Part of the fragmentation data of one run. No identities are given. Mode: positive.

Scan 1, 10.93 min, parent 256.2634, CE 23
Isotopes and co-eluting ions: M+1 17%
```
256.263 1000
```

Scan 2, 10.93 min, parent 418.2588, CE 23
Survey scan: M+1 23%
```
202.078 1000
228.965 257
418.258 242
165.992 192
127.039 189
357.102 185
215.190 184
```

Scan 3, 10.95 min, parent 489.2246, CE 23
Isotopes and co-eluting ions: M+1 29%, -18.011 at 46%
```
489.226 1000
202.078 41
433.252 27
377.188 15
228.970 13
224.983 10
137.958 9
127.838 8
167.000 8
67.970 8
83.956 8
67.919 8
224.968 7
```

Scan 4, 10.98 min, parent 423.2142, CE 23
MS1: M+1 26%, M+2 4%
```
423.214 1000
228.964 15
89.060 14
222.096 9
312.700 9
76.016 8
76.933 8
```

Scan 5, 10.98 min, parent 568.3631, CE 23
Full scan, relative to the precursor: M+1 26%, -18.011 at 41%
```
483.272 1000
194.979 514
374.749 493
226.282 478
477.651 469
454.926 466
248.135 420
```

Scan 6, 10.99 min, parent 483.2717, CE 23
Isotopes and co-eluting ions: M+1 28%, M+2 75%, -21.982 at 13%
```
399.179 1000
467.358 925
228.967 572
446.534 558
336.228 501
133.086 494
211.266 485
462.135 481
118.012 457
332.893 449
181.928 439
112.966 439
114.930 421
```

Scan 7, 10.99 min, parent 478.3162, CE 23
```
202.089 1000
228.958 646
228.971 613
422.809 528
346.842 482
152.030 418
```

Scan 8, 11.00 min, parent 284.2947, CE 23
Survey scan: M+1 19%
```
284.294 1000
```

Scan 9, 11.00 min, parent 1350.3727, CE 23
```
355.070 1000
429.089 614
299.061 498
221.084 491
239.095 351
356.071 341
430.089 287
281.051 279
225.043 269
149.045 231
359.028 215
415.036 203
295.103 203
341.017 146
222.084 115
503.108 113
300.062 109
416.038 108
```

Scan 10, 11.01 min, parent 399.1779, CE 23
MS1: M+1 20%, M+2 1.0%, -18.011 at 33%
```
399.178 1000
116.107 13
380.353 11
134.117 11
57.070 5
```

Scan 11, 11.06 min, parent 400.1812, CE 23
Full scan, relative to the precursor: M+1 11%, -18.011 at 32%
```
400.181 1000
242.207 17
116.107 16
189.858 14
66.923 14
150.957 13
134.093 12
76.093 12
```

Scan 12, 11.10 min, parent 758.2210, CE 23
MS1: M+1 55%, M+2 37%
```
299.062 1000
503.108 694
429.089 608
281.051 467
355.070 440
359.028 411
415.036 409
184.073 357
239.095 208
221.085 152
341.019 150
149.045 126
369.123 87
225.043 78
202.089 75
167.056 75
295.103 60
187.982 55
```

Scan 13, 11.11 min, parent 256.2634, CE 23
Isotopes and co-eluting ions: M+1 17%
```
256.263 1000
```

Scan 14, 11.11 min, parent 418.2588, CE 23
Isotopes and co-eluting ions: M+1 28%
```
228.967 1000
96.935 442
245.921 403
119.048 393
```

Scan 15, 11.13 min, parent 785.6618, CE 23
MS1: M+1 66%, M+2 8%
```
785.661 1000
184.073 45
557.453 19
202.089 16
531.439 15
543.439 15
684.690 10
535.472 9
509.454 8
623.199 8
719.361 7
```

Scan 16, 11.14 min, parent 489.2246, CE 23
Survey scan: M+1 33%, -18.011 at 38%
```
489.225 1000
433.251 32
377.188 20
228.969 14
282.354 9
143.975 9
63.965 9
271.252 8
177.854 8
```

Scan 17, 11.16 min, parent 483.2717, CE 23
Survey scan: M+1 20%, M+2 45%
```
399.178 1000
133.086 665
107.967 647
424.179 542
228.964 507
467.357 458
159.005 427
89.060 380
85.940 365
256.261 348
71.062 325
```

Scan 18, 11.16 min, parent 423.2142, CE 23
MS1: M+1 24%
```
423.214 1000
89.060 13
393.449 12
133.086 11
381.813 11
248.101 10
306.673 9
231.069 9
72.067 9
377.962 8
399.055 8
```

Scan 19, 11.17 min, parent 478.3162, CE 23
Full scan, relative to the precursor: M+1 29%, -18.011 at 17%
```
228.967 1000
223.867 395
278.096 334
375.696 303
216.083 292
```

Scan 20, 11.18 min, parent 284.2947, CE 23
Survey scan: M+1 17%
```
284.294 1000
```

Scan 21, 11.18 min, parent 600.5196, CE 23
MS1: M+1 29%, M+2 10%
```
202.078 1000
308.899 183
335.664 178
139.006 171
520.781 169
299.854 148
154.966 136
```

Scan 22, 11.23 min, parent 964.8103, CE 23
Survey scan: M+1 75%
```
102.128 1000
```

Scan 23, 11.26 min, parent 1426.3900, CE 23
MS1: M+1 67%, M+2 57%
```
355.070 1000
221.084 587
299.062 521
429.089 468
239.095 388
356.070 363
281.051 362
225.043 348
359.028 290
430.090 259
149.045 244
357.068 209
415.036 209
295.103 181
341.018 172
300.062 163
431.086 147
222.084 126
```

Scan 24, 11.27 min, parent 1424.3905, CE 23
```
355.070 1000
429.088 706
221.084 655
299.061 538
281.051 403
239.095 355
359.028 279
225.043 233
415.036 225
295.103 222
341.018 190
149.045 187
503.108 167
369.123 81
228.962 78
489.055 71
285.011 59
202.089 54
```

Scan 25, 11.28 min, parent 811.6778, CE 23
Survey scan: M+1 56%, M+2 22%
```
811.677 1000
184.073 30
557.455 27
207.998 16
228.973 12
535.470 11
102.128 11
569.450 7
541.425 7
434.971 6
174.143 6
267.330 6
436.245 6
103.140 5
247.859 5
```

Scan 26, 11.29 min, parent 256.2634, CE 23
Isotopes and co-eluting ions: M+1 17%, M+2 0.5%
```
256.263 1000
```

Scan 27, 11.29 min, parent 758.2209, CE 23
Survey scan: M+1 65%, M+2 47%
```
299.062 1000
429.089 643
281.051 538
503.108 532
415.037 515
355.070 457
184.073 309
359.028 269
221.085 148
341.018 145
239.095 142
149.045 139
225.043 119
295.103 83
167.056 77
758.224 69
359.004 58
228.972 54
```

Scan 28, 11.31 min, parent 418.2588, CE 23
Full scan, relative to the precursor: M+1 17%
```
228.964 1000
202.089 670
66.917 379
160.009 350
111.114 345
322.957 343
```

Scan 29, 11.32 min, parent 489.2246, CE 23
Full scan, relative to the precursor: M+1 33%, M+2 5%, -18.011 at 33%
```
489.226 1000
377.189 21
433.252 19
202.089 13
228.969 10
418.996 10
65.952 9
362.352 9
443.805 8
288.222 8
481.385 8
312.889 8
213.161 8
99.093 7
64.883 7
```

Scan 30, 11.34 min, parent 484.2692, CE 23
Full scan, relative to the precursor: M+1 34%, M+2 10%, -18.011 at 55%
```
484.275 1000
399.179 143
202.089 100
467.357 86
133.086 79
107.967 54
187.131 47
231.200 47
372.677 46
275.295 44
425.281 43
465.233 42
228.978 37
```

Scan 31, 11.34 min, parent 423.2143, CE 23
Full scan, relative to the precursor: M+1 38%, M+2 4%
```
423.214 1000
228.968 14
230.790 11
261.730 10
109.855 10
89.060 9
50.950 8
```

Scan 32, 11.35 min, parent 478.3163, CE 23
```
51.002 1000
156.184 962
228.960 939
51.979 898
324.722 848
228.233 815
324.307 813
```

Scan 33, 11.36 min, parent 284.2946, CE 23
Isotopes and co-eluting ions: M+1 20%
```
284.294 1000
```

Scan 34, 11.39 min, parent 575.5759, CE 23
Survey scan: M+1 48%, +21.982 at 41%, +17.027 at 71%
```
237.222 1000
97.101 955
228.966 908
223.206 887
219.211 509
83.086 492
71.086 467
85.101 440
69.070 439
205.195 421
111.117 419
209.190 418
255.232 399
81.070 385
216.909 323
83.940 313
```

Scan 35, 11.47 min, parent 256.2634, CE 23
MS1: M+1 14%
```
256.263 1000
202.078 7
```

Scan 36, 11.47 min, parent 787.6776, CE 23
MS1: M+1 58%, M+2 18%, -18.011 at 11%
```
787.678 1000
184.074 104
202.078 65
545.456 23
531.440 22
509.455 12
559.471 11
203.082 11
279.146 9
363.049 9
735.377 9
651.398 8
469.157 8
```

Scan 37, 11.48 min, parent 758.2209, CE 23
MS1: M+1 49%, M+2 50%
```
299.061 1000
503.106 653
429.088 643
355.069 517
281.051 478
415.036 384
184.073 297
359.029 296
221.085 192
239.095 178
149.045 153
228.968 134
341.019 111
225.043 92
758.218 89
167.055 85
299.082 75
295.103 54
```

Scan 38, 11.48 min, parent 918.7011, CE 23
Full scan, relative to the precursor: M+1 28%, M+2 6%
```
918.705 1000
102.128 361
103.131 90
862.426 68
365.088 57
573.486 56
414.998 55
358.199 53
236.943 53
505.467 53
210.133 51
```

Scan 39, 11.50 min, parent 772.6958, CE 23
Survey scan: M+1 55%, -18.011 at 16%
```
202.066 1000
228.961 884
184.074 821
546.453 524
102.128 515
183.916 508
239.095 471
610.653 448
625.654 435
```

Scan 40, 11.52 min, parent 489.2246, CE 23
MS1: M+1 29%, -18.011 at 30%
```
489.225 1000
377.189 28
433.251 23
228.965 13
386.711 10
446.436 8
202.226 8
```

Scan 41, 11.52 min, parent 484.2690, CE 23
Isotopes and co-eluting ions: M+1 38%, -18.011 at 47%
```
484.275 1000
399.177 139
228.966 122
133.086 88
107.967 71
467.358 57
327.202 54
305.158 47
87.891 46
466.223 44
381.655 44
358.247 42
209.818 42
142.956 39
357.272 38
```

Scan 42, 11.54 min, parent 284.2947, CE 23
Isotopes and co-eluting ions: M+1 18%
```
284.294 1000
228.964 6
```

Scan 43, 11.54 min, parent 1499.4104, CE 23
```
355.070 1000
221.084 671
429.088 527
299.062 523
281.051 345
239.095 338
225.043 276
356.070 268
359.029 260
295.103 222
415.036 207
430.089 198
503.108 138
341.017 138
369.122 102
300.062 101
416.036 65
360.029 59
```

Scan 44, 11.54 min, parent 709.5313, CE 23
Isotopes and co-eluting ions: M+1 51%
```
569.560 1000
82.074 914
302.054 861
77.034 831
```

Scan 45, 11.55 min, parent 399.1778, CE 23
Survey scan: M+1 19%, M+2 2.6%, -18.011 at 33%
```
399.177 1000
116.107 11
380.352 11
134.118 10
228.965 7
381.355 5
156.146 5
```

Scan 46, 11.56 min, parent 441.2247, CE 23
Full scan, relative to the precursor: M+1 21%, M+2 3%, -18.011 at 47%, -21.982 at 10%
```
441.225 1000
228.971 10
228.957 9
189.195 5
```

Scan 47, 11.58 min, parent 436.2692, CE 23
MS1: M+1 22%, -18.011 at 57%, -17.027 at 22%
```
202.089 1000
130.088 620
228.970 608
404.324 541
357.934 539
```

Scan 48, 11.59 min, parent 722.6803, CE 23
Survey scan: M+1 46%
```
607.387 1000
663.452 757
264.276 618
354.711 608
216.232 607
596.443 576
406.971 576
```

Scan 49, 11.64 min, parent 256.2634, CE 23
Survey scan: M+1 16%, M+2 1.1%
```
256.263 1000
```

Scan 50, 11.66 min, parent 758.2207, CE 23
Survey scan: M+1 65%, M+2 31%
```
299.062 1000
429.088 725
503.108 539
415.036 448
281.051 447
355.070 441
359.029 391
184.074 248
239.095 198
221.085 197
295.104 156
341.019 137
228.963 120
225.043 120
149.045 117
202.089 86
167.056 56
369.122 53
```

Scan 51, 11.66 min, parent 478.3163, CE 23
```
202.089 1000
228.963 993
435.522 605
194.793 534
102.858 506
328.334 462
88.053 457
220.092 452
```

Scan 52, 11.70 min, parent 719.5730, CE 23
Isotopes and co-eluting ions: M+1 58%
```
719.572 1000
351.229 145
```

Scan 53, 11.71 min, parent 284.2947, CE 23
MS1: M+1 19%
```
284.294 1000
```

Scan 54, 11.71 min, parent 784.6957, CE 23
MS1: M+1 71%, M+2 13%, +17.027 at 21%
```
184.074 1000
784.684 801
88.112 767
228.969 492
207.998 390
609.428 287
567.027 263
396.720 247
526.834 240
120.135 240
295.312 234
```

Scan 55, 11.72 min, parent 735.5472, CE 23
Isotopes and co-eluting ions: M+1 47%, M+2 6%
```
184.073 1000
367.223 595
241.188 566
228.971 533
296.916 502
165.128 492
```

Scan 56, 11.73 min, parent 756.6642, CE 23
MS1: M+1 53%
```
184.074 1000
689.301 734
214.041 677
291.346 611
266.277 594
228.970 583
294.676 568
179.002 562
130.837 538
```

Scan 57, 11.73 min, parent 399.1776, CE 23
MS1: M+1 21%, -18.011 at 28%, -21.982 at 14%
```
399.178 1000
134.118 12
116.107 10
381.355 10
380.353 8
228.972 6
81.070 5
```

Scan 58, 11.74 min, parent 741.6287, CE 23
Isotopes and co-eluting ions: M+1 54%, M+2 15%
```
228.968 1000
202.089 551
468.378 341
576.235 291
```

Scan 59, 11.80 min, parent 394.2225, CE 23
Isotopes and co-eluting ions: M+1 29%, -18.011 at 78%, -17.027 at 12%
```
228.966 1000
235.068 440
162.909 416
165.792 393
184.117 375
330.931 370
86.932 368
147.021 351
```

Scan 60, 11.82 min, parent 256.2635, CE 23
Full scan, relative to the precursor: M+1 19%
```
256.263 1000
```

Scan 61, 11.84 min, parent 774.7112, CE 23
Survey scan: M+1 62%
```
228.964 1000
184.074 629
645.111 313
236.968 307
659.110 292
218.760 273
221.848 263
150.919 241
```

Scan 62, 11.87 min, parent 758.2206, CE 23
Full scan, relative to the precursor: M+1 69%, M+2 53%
```
299.061 1000
429.088 795
503.107 546
355.070 477
281.051 474
415.036 449
359.029 360
239.095 205
184.074 205
149.045 201
228.963 144
341.018 143
221.084 134
475.004 91
202.089 84
225.043 83
295.104 82
758.223 58
```

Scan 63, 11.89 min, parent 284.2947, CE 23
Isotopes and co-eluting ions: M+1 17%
```
284.294 1000
```

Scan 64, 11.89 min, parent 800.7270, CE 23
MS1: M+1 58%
```
102.128 1000
202.089 250
228.970 242
261.711 137
408.895 133
287.863 131
156.032 129
108.108 127
448.699 127
456.462 126
457.489 117
```

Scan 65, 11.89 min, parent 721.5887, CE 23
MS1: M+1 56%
```
721.588 1000
353.245 122
```

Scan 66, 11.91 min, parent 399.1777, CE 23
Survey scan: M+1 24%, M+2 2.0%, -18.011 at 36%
```
399.178 1000
116.107 14
134.118 11
380.352 8
381.356 6
202.066 6
57.070 6
```

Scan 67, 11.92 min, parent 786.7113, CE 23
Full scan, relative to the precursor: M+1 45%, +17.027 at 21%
```
184.073 1000
786.701 335
202.089 114
228.963 113
206.909 70
303.176 66
406.381 63
251.274 57
257.303 55
123.914 55
```

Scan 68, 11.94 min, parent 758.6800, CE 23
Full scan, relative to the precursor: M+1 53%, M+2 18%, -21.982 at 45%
```
299.062 1000
503.108 508
429.089 504
355.070 438
281.051 410
415.036 401
359.029 317
184.073 250
221.085 188
239.095 182
430.089 179
149.045 168
300.063 151
504.111 121
225.043 121
416.038 111
356.071 101
341.018 90
```

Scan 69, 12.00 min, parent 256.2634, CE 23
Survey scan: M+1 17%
```
256.263 1000
```

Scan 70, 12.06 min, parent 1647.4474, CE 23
```
355.070 1000
221.085 782
299.062 559
239.094 422
429.088 422
225.043 398
281.051 367
359.029 337
356.071 307
295.103 302
415.037 233
300.063 226
430.088 217
341.019 184
202.089 154
202.066 134
222.085 100
881.524 99
```

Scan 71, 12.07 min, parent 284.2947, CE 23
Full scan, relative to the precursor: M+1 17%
```
284.294 1000
```

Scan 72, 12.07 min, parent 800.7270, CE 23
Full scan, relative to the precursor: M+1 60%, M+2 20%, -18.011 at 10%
```
102.128 1000
228.970 815
202.089 810
184.073 595
228.957 575
533.508 564
665.562 515
201.070 512
464.379 494
257.324 479
142.815 449
544.124 435
```

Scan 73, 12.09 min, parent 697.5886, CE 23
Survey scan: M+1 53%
```
697.588 1000
329.245 121
```

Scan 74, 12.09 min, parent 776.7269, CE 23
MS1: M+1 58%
```
228.964 1000
102.128 450
231.197 391
112.962 387
139.115 376
545.470 361
228.887 346
504.677 342
537.483 323
```

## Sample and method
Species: Homo sapiens
MS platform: Thermo Orbitrap Exploris 240
Sample: time: 24 hours post infection; material: cultured fibroblast cells; treatment: HCMV infection (TB40/E-GFP); strain: HFF-hTERT fibroblasts; sample source: Primary human fibroblast cells (HFF)
Study: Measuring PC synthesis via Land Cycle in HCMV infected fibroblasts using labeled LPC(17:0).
